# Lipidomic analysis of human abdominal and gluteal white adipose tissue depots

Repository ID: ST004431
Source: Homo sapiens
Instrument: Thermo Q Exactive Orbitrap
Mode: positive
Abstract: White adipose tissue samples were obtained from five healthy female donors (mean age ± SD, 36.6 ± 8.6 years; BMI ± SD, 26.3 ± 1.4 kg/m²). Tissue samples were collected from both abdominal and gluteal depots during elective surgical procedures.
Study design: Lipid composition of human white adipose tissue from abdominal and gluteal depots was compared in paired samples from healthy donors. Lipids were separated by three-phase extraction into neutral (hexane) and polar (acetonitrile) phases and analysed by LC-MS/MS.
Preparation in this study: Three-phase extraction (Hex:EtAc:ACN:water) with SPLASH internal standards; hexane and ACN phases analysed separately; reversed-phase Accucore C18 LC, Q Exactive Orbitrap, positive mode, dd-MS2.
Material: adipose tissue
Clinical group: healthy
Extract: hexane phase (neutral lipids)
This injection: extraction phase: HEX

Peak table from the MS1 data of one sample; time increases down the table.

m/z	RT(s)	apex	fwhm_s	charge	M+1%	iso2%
708.579	2055	3.1e4	19	-	-	-
684.814	2058	3.1e4	19	-	-	-
560.418	2058	3.0e4	16	-	-	-
342.374	2061	3.3e4	37	-	-	-
741.645	2061	3.2e4	35	-	-	-
726.589	2063	3.2e4	37	-	-	-
864.803	2066	3.5e4	84	-	-	-
713.613	2066	3.0e4	19	-	-	-
310.224	2069	3.8e4	73	-	-	-
313.202	2069	3.0e4	53	-	-	-
818.576	2071	3.5e4	29	-	-	-
860.771	2071	2.8e4	19	-	-	-
260.158	2074	2.9e4	13	-	-	-
502.842	2077	3.6e4	19	-	-	-
880.828	2079	3.1e4	32	-	-	-
498.842	2079	2.9e4	35	-	-	-
484.346	2082	3.3e4	21	-	-	-
